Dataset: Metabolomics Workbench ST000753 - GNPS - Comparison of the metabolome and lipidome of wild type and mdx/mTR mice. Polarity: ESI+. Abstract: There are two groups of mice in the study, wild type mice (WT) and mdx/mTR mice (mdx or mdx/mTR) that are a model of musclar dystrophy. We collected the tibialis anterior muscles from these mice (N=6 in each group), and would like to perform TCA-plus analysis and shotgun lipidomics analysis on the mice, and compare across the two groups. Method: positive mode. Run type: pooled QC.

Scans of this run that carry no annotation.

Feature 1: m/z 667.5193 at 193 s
data = [
    (309.2092, 15),
    (323.2264, 10),
    (341.2422, 1),
    (383.2474, 4),
    (607.4988, 9),
    (649.5035, 1),
    (665.3969, 1),
    (667.5195, 100)
]

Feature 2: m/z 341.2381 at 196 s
data = [
    (81.0668, 4),
    (123.1148, 6),
    (152.0609, 6),
    (199.1658, 4),
    (213.1768, 3),
    (215.0293, 3),
    (225.1060, 4),
    (239.1749, 4),
    (245.2351, 10),
    (281.2519, 13),
    (291.2689, 4),
    (309.2836, 21),
    (323.2255, 100),
    (323.3020, 6),
    (341.2425, 6)
]

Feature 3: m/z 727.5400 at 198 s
data = [
    (323.2166, 7),
    (337.0918, 5),
    (337.1332, 7),
    (383.2444, 5),
    (413.2579, 17),
    (443.2474, 6),
    (443.2938, 6),
    (449.3772, 8),
    (607.4847, 19),
    (641.3616, 12),
    (667.5082, 100)
]

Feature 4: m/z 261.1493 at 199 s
data = [
    (98.9746, 100),
    (99.9806, 11),
    (117.0697, 10),
    (123.0833, 7),
    (140.0055, 25),
    (140.9990, 44),
    (141.0177, 8),
    (158.9964, 30),
    (159.0266, 16),
    (159.0417, 12),
    (159.9996, 32),
    (160.0323, 45),
    (201.0554, 15),
    (201.0744, 9),
    (202.1105, 18),
    (226.1448, 24),
    (226.1925, 19),
    (244.1244, 15)
]

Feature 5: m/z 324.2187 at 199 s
data = [
    (87.0486, 1),
    (88.1139, 3),
    (112.0748, 3),
    (113.0589, 1),
    (146.0574, 1),
    (149.0224, 27),
    (205.0862, 10),
    (261.2577, 2),
    (271.1695, 2),
    (279.1577, 24),
    (289.1685, 2),
    (289.2064, 4),
    (306.2957, 3),
    (307.2185, 1),
    (307.2304, 2),
    (307.2465, 1),
    (324.2210, 100)
]

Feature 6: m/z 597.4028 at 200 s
data = [
    (219.1740, 100),
    (281.2455, 7),
    (319.2218, 12),
    (544.4798, 3),
    (561.4783, 5),
    (562.4891, 27),
    (579.4980, 6),
    (580.3666, 8),
    (580.5005, 11)
]

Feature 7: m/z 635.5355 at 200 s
data = [
    (59.0626, 11),
    (336.2611, 1),
    (337.1921, 2),
    (353.1984, 1),
    (355.2034, 3),
    (355.2179, 6),
    (413.2877, 2),
    (515.3680, 1),
    (571.4940, 1),
    (575.2014, 1),
    (575.3825, 1),
    (589.4294, 1),
    (599.3930, 1),
    (603.4567, 1),
    (617.4314, 1),
    (618.4153, 5),
    (618.4666, 4),
    (635.5351, 100)
]

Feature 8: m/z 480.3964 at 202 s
data = [
    (88.1122, 63),
    (89.1164, 12),
    (90.1193, 4),
    (167.9929, 18),
    (168.0050, 6),
    (281.0540, 4),
    (308.3243, 11),
    (338.1902, 3),
    (338.2084, 3),
    (403.3644, 4),
    (417.3594, 7),
    (417.3823, 5),
    (439.3098, 4),
    (444.4054, 5),
    (445.3674, 21),
    (462.2525, 8),
    (463.3965, 10),
    (480.3975, 100)
]

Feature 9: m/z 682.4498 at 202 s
data = [
    (59.0629, 6),
    (119.0854, 4),
    (261.1233, 1),
    (279.1242, 1),
    (307.1213, 2),
    (413.2550, 1),
    (441.2001, 1),
    (531.2774, 4),
    (545.2501, 2),
    (553.3513, 2),
    (581.2745, 2),
    (581.2970, 3),
    (637.3376, 16),
    (665.3234, 3),
    (665.3520, 7),
    (665.3798, 2),
    (665.4591, 2),
    (682.4509, 100)
]

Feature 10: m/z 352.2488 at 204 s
data = [
    (59.0633, 3),
    (74.0978, 100),
    (279.0914, 9),
    (334.3070, 12),
    (352.2439, 89)
]

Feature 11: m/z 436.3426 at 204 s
data = [
    (71.0858, 4),
    (113.1286, 4),
    (149.0253, 32),
    (167.0300, 8),
    (217.0511, 8),
    (279.1488, 9),
    (279.1684, 4),
    (365.3199, 2),
    (377.1234, 9),
    (377.1455, 2),
    (391.2875, 51),
    (419.3463, 9),
    (419.3763, 2),
    (436.3487, 100)
]

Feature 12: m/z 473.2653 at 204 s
data = [
    (59.0636, 16),
    (88.1134, 1),
    (301.1448, 4),
    (392.3307, 3),
    (413.2727, 25),
    (414.2651, 8),
    (438.3655, 4),
    (473.2665, 100)
]

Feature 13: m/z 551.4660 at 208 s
data = [
    (67.0567, 3),
    (120.0866, 5),
    (279.2300, 11),
    (439.1482, 14),
    (487.4463, 4),
    (491.2606, 24),
    (497.4328, 15),
    (497.4674, 15),
    (515.4387, 46),
    (533.4496, 30),
    (533.4702, 30),
    (534.4658, 48),
    (534.5045, 8),
    (551.4661, 100)
]

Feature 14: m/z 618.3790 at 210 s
data = [
    (88.1129, 14),
    (213.1265, 1),
    (276.0937, 1),
    (338.2451, 1),
    (339.3446, 2),
    (340.3457, 1),
    (441.3136, 4),
    (441.3334, 2),
    (455.3331, 2),
    (531.2526, 1),
    (565.4443, 1),
    (583.4301, 1),
    (583.4693, 1),
    (600.4279, 3),
    (601.3801, 1),
    (601.4569, 1),
    (601.5140, 1),
    (618.3802, 100)
]

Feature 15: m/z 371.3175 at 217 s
data = [
    (59.0634, 17),
    (71.0869, 8),
    (83.0520, 5),
    (88.1155, 10),
    (101.0561, 4),
    (101.0629, 5),
    (111.0428, 17),
    (129.0550, 67),
    (147.0635, 40),
    (228.1273, 4),
    (241.1855, 20),
    (259.1945, 34),
    (268.2726, 4),
    (354.3432, 12),
    (354.3606, 18),
    (354.3907, 7),
    (371.3171, 100)
]

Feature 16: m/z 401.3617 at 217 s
data = [
    (59.0624, 5),
    (67.0519, 3),
    (67.0602, 3),
    (109.1017, 60),
    (127.1141, 12),
    (239.2370, 4),
    (341.0860, 7),
    (365.3461, 57),
    (383.3055, 5),
    (383.3564, 100)
]

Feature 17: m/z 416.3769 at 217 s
data = [
    (88.1169, 6),
    (111.0461, 4),
    (119.0827, 4),
    (129.0602, 5),
    (174.1465, 22),
    (175.0105, 21),
    (239.2376, 20),
    (247.2117, 18),
    (283.2743, 5),
    (301.1516, 6),
    (381.3329, 20),
    (381.3529, 5),
    (381.3705, 5),
    (398.3556, 17),
    (399.2434, 9),
    (399.2878, 7),
    (399.3483, 63),
    (416.3724, 100)
]

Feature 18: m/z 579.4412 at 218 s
data = [
    (301.1407, 100),
    (559.6993, 3),
    (561.4775, 5),
    (561.4979, 6),
    (579.4363, 64)
]

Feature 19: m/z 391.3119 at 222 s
data = [
    (71.0868, 4),
    (113.1327, 3),
    (149.0231, 100),
    (167.0339, 16),
    (261.1473, 4),
    (279.1588, 10)
]

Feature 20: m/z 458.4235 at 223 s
data = [
    (88.1124, 100),
    (153.0175, 18),
    (247.2086, 22),
    (315.1796, 45),
    (338.2410, 20),
    (377.2951, 33),
    (377.3061, 42),
    (391.3183, 22),
    (391.3582, 19),
    (398.3008, 49),
    (402.2372, 59),
    (423.3103, 28),
    (423.3470, 16),
    (423.3793, 35),
    (423.3997, 21),
    (441.3186, 91),
    (441.3588, 47),
    (441.3793, 19)
]

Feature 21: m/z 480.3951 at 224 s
data = [
    (88.1126, 50),
    (89.1156, 20),
    (90.1171, 4),
    (149.0228, 2),
    (167.0696, 3),
    (167.9917, 14),
    (427.3508, 2),
    (444.3907, 2),
    (445.3692, 16),
    (462.2508, 9),
    (462.3857, 2),
    (462.4029, 4),
    (463.3802, 11),
    (480.3959, 100)
]

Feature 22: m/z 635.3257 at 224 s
data = [
    (59.0616, 1),
    (163.1142, 1),
    (219.1734, 3),
    (223.0517, 1),
    (234.9893, 1),
    (243.1745, 1),
    (271.2008, 1),
    (279.1154, 1),
    (297.1259, 1),
    (335.1746, 1),
    (361.0955, 1),
    (417.1636, 1),
    (467.1396, 5),
    (523.2027, 11),
    (523.2429, 1),
    (579.2631, 17),
    (618.4393, 1),
    (635.3255, 100)
]

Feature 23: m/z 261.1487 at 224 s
data = [
    (98.9752, 100),
    (99.9829, 19),
    (140.0002, 11),
    (142.0397, 8),
    (158.9966, 32),
    (159.0402, 8),
    (160.0380, 49),
    (191.0907, 35),
    (222.9093, 57),
    (223.1473, 10),
    (227.1924, 58),
    (248.9435, 20),
    (261.1451, 21)
]

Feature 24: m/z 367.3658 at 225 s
data = [
    (88.1127, 100),
    (89.1152, 31),
    (280.1016, 3),
    (322.3134, 13),
    (349.3133, 6)
]

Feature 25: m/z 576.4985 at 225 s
data = [
    (261.2162, 3),
    (279.1613, 3),
    (279.2303, 40),
    (280.1643, 3),
    (281.1658, 3),
    (523.4548, 9),
    (541.4456, 4),
    (541.4683, 9),
    (559.4714, 80),
    (576.4942, 100)
]

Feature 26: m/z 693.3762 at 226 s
data = [
    (59.0618, 3),
    (301.1388, 7),
    (302.1464, 9),
    (303.1460, 3),
    (413.2624, 9),
    (413.2812, 4),
    (414.2684, 22),
    (415.2722, 22),
    (633.0601, 1),
    (633.3076, 3),
    (633.3903, 1),
    (633.4380, 1),
    (633.4588, 2),
    (657.4169, 1),
    (676.3588, 2),
    (691.1916, 1),
    (691.2510, 2),
    (693.3826, 100)
]

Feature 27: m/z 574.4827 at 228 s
data = [
    (149.0223, 29),
    (205.0852, 28),
    (277.2174, 12),
    (279.1592, 77),
    (279.2306, 12),
    (296.1902, 3),
    (487.3838, 5),
    (521.4418, 4),
    (539.4498, 13),
    (557.4551, 68),
    (574.4770, 100)
]

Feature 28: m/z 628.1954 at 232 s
data = [
    (207.0326, 5),
    (223.0636, 26),
    (241.0748, 4),
    (266.9999, 16),
    (281.0520, 18),
    (297.0825, 9),
    (341.0193, 18),
    (355.0713, 85),
    (371.1024, 100),
    (429.0902, 17),
    (445.1217, 31),
    (593.1561, 10),
    (611.1713, 7),
    (628.1965, 63)
]

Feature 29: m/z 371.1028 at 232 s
data = [
    (59.0629, 25),
    (73.0477, 11),
    (83.0495, 4),
    (101.0602, 8),
    (111.0433, 15),
    (129.0545, 34),
    (147.0653, 9),
    (241.1817, 16),
    (250.9670, 8),
    (259.1945, 10),
    (267.0005, 62),
    (268.9853, 3),
    (281.0551, 11),
    (339.0371, 5),
    (353.3304, 6),
    (354.3362, 9),
    (355.0670, 100),
    (371.1031, 50)
]

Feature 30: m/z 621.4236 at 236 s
data = [
    (59.0639, 3),
    (184.0739, 14),
    (343.2215, 2),
    (526.2159, 1),
    (526.2351, 1),
    (561.2980, 1),
    (561.3660, 3),
    (603.4343, 1),
    (619.4709, 1),
    (621.4319, 100)
]

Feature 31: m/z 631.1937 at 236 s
data = [
    (223.0634, 9),
    (224.0629, 9),
    (225.0615, 7),
    (355.0707, 13),
    (356.0720, 25),
    (357.0693, 31),
    (358.0689, 32),
    (371.1014, 15),
    (372.1030, 32),
    (373.1006, 36),
    (374.1003, 41),
    (432.0899, 10),
    (446.1239, 10),
    (447.1230, 10),
    (448.1191, 19),
    (596.1562, 10),
    (614.1637, 7),
    (631.1936, 100)
]

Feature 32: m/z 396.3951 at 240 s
data = [
    (59.0623, 100),
    (118.1208, 6),
    (295.1949, 28),
    (309.1870, 10),
    (379.2706, 27),
    (379.3091, 21),
    (379.3800, 16),
    (396.3894, 69)
]

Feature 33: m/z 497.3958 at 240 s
data = [
    (59.0648, 29),
    (88.1095, 3),
    (104.1133, 4),
    (184.0708, 20),
    (185.0788, 5),
    (303.1550, 2),
    (415.2428, 2),
    (415.2751, 29),
    (419.3543, 2),
    (429.2463, 5),
    (462.3839, 8),
    (497.4023, 100)
]

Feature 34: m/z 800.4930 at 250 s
data = [
    (149.0241, 7),
    (184.0720, 19),
    (391.2844, 22),
    (392.2889, 36),
    (393.2917, 20),
    (782.5640, 100)
]

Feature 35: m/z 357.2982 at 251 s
data = [
    (59.0648, 8),
    (88.1172, 5),
    (101.0603, 16),
    (111.0464, 34),
    (115.0754, 12),
    (129.0546, 13),
    (143.0691, 10),
    (143.0751, 13),
    (238.8683, 7),
    (254.1492, 5),
    (304.3147, 8),
    (316.1788, 6),
    (322.3182, 14),
    (323.3326, 14),
    (325.2704, 26),
    (325.2873, 25),
    (340.3405, 100),
    (340.3780, 11)
]

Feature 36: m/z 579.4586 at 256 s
data = [
    (301.1413, 87),
    (543.4762, 3),
    (544.4788, 4),
    (561.4875, 7),
    (562.4896, 15),
    (579.4575, 100)
]

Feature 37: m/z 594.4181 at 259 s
data = [
    (119.0845, 34),
    (175.1479, 3),
    (263.2333, 5),
    (279.2228, 6),
    (279.2401, 7),
    (405.3787, 3),
    (443.3223, 4),
    (457.2911, 4),
    (487.0601, 4),
    (513.4673, 7),
    (523.4480, 11),
    (541.4604, 40),
    (559.4721, 50),
    (577.3895, 91),
    (577.4344, 4),
    (577.4775, 23),
    (594.4143, 100)
]

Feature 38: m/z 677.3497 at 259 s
data = [
    (59.0626, 10),
    (104.1050, 2),
    (398.2860, 6),
    (573.2952, 3),
    (579.5275, 6),
    (579.5455, 2),
    (616.1779, 8),
    (617.1804, 37),
    (617.3832, 6),
    (617.4369, 18),
    (617.4665, 2),
    (619.3886, 3),
    (619.4151, 6),
    (641.2059, 3),
    (675.2232, 6),
    (677.3513, 100)
]

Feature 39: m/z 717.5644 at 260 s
data = [
    (184.0729, 20),
    (327.1451, 1),
    (392.2991, 1),
    (437.1066, 1),
    (445.3239, 1),
    (463.3288, 22),
    (544.3813, 1),
    (657.4422, 1),
    (699.4968, 3),
    (699.5281, 2),
    (699.5537, 2),
    (700.5546, 1),
    (717.5549, 100)
]

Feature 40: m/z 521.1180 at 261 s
data = [
    (59.0646, 5),
    (207.0327, 32),
    (223.0638, 86),
    (281.0519, 100),
    (297.0816, 15),
    (299.0623, 31),
    (415.0385, 5),
    (503.0915, 12),
    (503.1099, 3),
    (503.1275, 4),
    (521.1113, 26)
]

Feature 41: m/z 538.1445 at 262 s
data = [
    (207.0318, 32),
    (223.0632, 100),
    (281.0505, 82),
    (297.0830, 12),
    (299.0618, 19),
    (503.1076, 9),
    (521.1200, 48),
    (538.1445, 45)
]

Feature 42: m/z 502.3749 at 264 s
data = [
    (88.1134, 8),
    (111.0922, 4),
    (133.0827, 4),
    (165.0895, 5),
    (247.2020, 4),
    (291.2317, 8),
    (301.1375, 3),
    (313.2672, 5),
    (359.2035, 14),
    (421.3733, 8),
    (435.3794, 3),
    (453.3891, 16),
    (467.2523, 2),
    (467.4067, 15),
    (485.3403, 30),
    (485.3691, 14),
    (485.4012, 2),
    (502.3675, 100)
]

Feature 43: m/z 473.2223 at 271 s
data = [
    (147.0201, 10),
    (147.1166, 3),
    (165.0310, 4),
    (229.0016, 4),
    (305.0349, 4),
    (361.0960, 10),
    (417.1596, 100),
    (473.2226, 49)
]

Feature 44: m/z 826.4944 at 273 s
data = [
    (149.0260, 1),
    (184.0729, 7),
    (391.2733, 2),
    (391.2972, 3),
    (419.3126, 4),
    (608.3328, 2),
    (808.5811, 37),
    (823.8558, 2),
    (826.4937, 100)
]

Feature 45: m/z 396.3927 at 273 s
data = [
    (59.0635, 100),
    (83.0890, 3),
    (295.1942, 6),
    (361.3401, 3),
    (364.3359, 5),
    (379.3341, 9),
    (379.3671, 13),
    (396.3907, 79)
]

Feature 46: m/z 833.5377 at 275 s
data = [
    (219.1732, 5),
    (417.1567, 26),
    (486.2250, 2),
    (491.4641, 2),
    (498.2179, 1),
    (592.2627, 11),
    (648.3203, 4),
    (648.3497, 1),
    (686.3798, 1),
    (704.3744, 4),
    (704.4041, 2),
    (760.4680, 2),
    (770.5024, 1),
    (798.5172, 1),
    (815.5759, 2),
    (815.6028, 2),
    (816.5176, 2),
    (833.5384, 100)
]

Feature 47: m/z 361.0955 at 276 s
data = [
    (88.1110, 22),
    (131.0797, 35),
    (147.0176, 79),
    (149.0191, 84),
    (163.0765, 58),
    (164.0861, 39),
    (165.0249, 59),
    (223.0463, 86),
    (228.9971, 35),
    (238.9213, 24),
    (257.0136, 55),
    (279.1151, 45),
    (287.0169, 39),
    (301.1466, 86),
    (305.0310, 100),
    (305.0496, 27),
    (344.1585, 42),
    (344.2501, 42)
]

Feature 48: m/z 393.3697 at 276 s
data = [
    (57.0720, 4),
    (71.0861, 5),
    (109.1017, 10),
    (114.1370, 4),
    (149.0229, 100),
    (150.0267, 88),
    (151.0282, 55),
    (167.0341, 10),
    (168.0368, 15),
    (169.0407, 15),
    (263.1560, 3),
    (280.1629, 10),
    (281.1617, 18),
    (393.3682, 25)
]

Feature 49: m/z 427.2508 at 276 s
data = [
    (59.0639, 24),
    (69.0744, 3),
    (88.1129, 14),
    (105.0278, 8),
    (111.0428, 12),
    (129.0533, 20),
    (164.9893, 69),
    (165.0859, 30),
    (165.1056, 10),
    (179.0025, 100),
    (180.9815, 36),
    (184.0772, 5),
    (195.0034, 21),
    (247.0684, 90),
    (371.2836, 7),
    (409.3558, 85)
]

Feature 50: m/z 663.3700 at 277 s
data = [
    (400.9871, 2),
    (401.9835, 5),
    (453.1144, 2),
    (489.0742, 3),
    (495.2850, 2),
    (540.0736, 2),
    (551.3554, 4),
    (552.0881, 2),
    (565.2486, 12),
    (585.4490, 2),
    (605.3146, 2),
    (607.4052, 7),
    (621.3117, 17),
    (622.3040, 4),
    (622.3336, 4),
    (627.3150, 3),
    (628.4078, 3),
    (663.3712, 100)
]

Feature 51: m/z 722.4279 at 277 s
data = [
    (101.1082, 1),
    (102.1285, 22),
    (509.1857, 2),
    (565.2496, 1),
    (621.3113, 33),
    (722.4297, 100)
]

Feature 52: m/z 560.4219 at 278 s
data = [
    (88.1128, 11),
    (287.1487, 3),
    (305.2520, 1),
    (525.4230, 9),
    (558.6205, 4),
    (560.4253, 100)
]

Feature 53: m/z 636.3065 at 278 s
data = [
    (133.0898, 6),
    (163.1134, 6),
    (219.1746, 45),
    (269.0834, 16),
    (522.9526, 92),
    (619.2755, 25),
    (619.3075, 100),
    (619.3303, 25),
    (621.3038, 25),
    (621.3276, 38)
]

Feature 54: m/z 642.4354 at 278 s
data = [
    (385.2967, 8),
    (487.3455, 5),
    (505.3522, 12),
    (512.1894, 10),
    (513.1954, 10),
    (568.2534, 5),
    (569.2571, 10),
    (624.3195, 5),
    (625.3220, 100),
    (625.4043, 15),
    (642.4345, 13)
]

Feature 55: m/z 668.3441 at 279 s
data = [
    (622.3090, 5),
    (623.3170, 18),
    (627.3155, 100),
    (645.3282, 10)
]

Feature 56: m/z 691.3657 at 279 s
data = [
    (71.0609, 18),
    (301.1452, 7),
    (413.2707, 22),
    (593.5173, 1),
    (640.7761, 1),
    (643.2866, 4),
    (689.1871, 1),
    (691.3628, 100)
]

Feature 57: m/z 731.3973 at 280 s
data = [
    (111.0558, 2),
    (111.0920, 41),
    (184.0698, 2),
    (414.2982, 3),
    (621.3255, 2),
    (643.2985, 4),
    (713.5106, 3),
    (731.3940, 100)
]

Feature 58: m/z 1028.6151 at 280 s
data = [
    (565.2481, 6),
    (621.3101, 100),
    (638.3357, 43)
]

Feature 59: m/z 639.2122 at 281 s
data = [
    (223.0519, 5),
    (271.2063, 4),
    (272.2095, 5),
    (279.1152, 6),
    (280.1183, 5),
    (335.1776, 7),
    (336.1819, 8),
    (453.1240, 7),
    (454.1277, 9),
    (509.1864, 18),
    (510.1893, 27),
    (565.2496, 9),
    (566.2515, 34),
    (621.3118, 11),
    (622.3138, 100)
]

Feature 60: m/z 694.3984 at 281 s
data = [
    (74.0980, 10),
    (509.1840, 1),
    (565.2380, 1),
    (579.5344, 12),
    (621.3125, 5),
    (692.1893, 1),
    (694.4013, 100)
]

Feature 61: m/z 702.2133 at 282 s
data = [
    (207.0315, 4),
    (223.0638, 19),
    (266.9997, 12),
    (281.0511, 23),
    (297.0818, 13),
    (315.0923, 4),
    (341.0181, 32),
    (355.0705, 73),
    (371.1021, 72),
    (429.0901, 52),
    (445.1221, 51),
    (503.1115, 2),
    (519.1358, 4),
    (644.2993, 5),
    (651.1486, 2),
    (667.1748, 19),
    (685.1879, 3),
    (702.2159, 100)
]

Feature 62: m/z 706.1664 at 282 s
data = [
    (283.0486, 31),
    (343.0168, 49),
    (356.0695, 38),
    (357.0699, 100),
    (358.0646, 43),
    (359.0693, 42),
    (371.1060, 28),
    (372.1027, 34),
    (373.0988, 97),
    (374.1000, 35),
    (375.0981, 48),
    (431.0851, 58),
    (432.0889, 32),
    (433.0846, 62),
    (447.1215, 45),
    (448.1212, 32),
    (449.1190, 62),
    (671.1733, 42)
]

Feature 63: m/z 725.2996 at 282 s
data = [
    (624.3040, 6),
    (643.2927, 100),
    (684.2377, 12),
    (725.2927, 62)
]

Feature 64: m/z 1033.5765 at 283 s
data = [
    (413.2673, 35),
    (643.2911, 67),
    (1033.5745, 100)
]

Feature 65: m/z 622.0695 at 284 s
data = [
    (215.1432, 6),
    (223.0521, 26),
    (224.0549, 10),
    (271.2071, 12),
    (272.2098, 9),
    (279.1143, 21),
    (280.1180, 13),
    (335.1779, 15),
    (336.1813, 14),
    (397.0595, 7),
    (433.1570, 7),
    (434.1612, 5),
    (453.1217, 27),
    (454.1275, 28),
    (509.1843, 54),
    (510.1898, 100),
    (565.2495, 21),
    (566.2509, 68)
]

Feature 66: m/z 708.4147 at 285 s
data = [
    (88.1130, 43),
    (706.1570, 3),
    (708.4134, 100)
]

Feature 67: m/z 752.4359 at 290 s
data = [
    (132.1383, 44),
    (184.0726, 1),
    (752.4421, 100)
]

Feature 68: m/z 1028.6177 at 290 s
data = [
    (391.2855, 11),
    (565.2482, 6),
    (621.3108, 100),
    (638.3386, 43),
    (1028.6160, 34)
]

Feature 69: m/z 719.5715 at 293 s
data = [
    (184.0733, 27),
    (301.1424, 5),
    (441.2995, 18),
    (447.3358, 1),
    (465.3475, 17),
    (701.5653, 5),
    (719.5692, 100)
]

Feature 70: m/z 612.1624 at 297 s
data = [
    (73.0463, 2),
    (207.0352, 7),
    (223.0567, 8),
    (223.0681, 8),
    (265.0130, 4),
    (266.9987, 14),
    (281.0511, 59),
    (281.0722, 8),
    (297.0819, 23),
    (299.0628, 7),
    (355.0712, 74),
    (371.1014, 44),
    (432.3872, 9),
    (487.0632, 4),
    (505.0963, 8),
    (595.1434, 19),
    (612.1639, 100)
]

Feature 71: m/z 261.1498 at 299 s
data = [
    (98.9734, 26),
    (98.9800, 10),
    (99.9800, 88),
    (139.9982, 100),
    (158.9982, 41),
    (159.0311, 16),
    (159.0400, 25),
    (160.0045, 25),
    (226.1437, 39)
]

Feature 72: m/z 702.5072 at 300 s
data = [
    (125.0033, 1),
    (184.0712, 17),
    (281.0497, 2),
    (341.0154, 2),
    (355.0662, 3),
    (371.0958, 3),
    (371.1136, 1),
    (415.0270, 1),
    (429.0873, 3),
    (445.1203, 2),
    (445.1440, 2),
    (503.1107, 1),
    (644.2963, 1),
    (667.5055, 1),
    (684.6306, 1),
    (702.5087, 100)
]

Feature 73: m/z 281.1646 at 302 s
data = [
    (123.0344, 4),
    (149.0241, 60),
    (150.0256, 89),
    (151.0282, 100),
    (205.0875, 4),
    (206.0901, 10),
    (207.0904, 33),
    (281.1664, 34)
]

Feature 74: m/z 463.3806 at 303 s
data = [
    (59.0611, 37),
    (71.0654, 41),
    (135.1141, 22),
    (137.0602, 45),
    (149.0553, 23),
    (185.1189, 52),
    (351.1975, 54),
    (431.3426, 40),
    (445.3550, 81),
    (445.3788, 100)
]
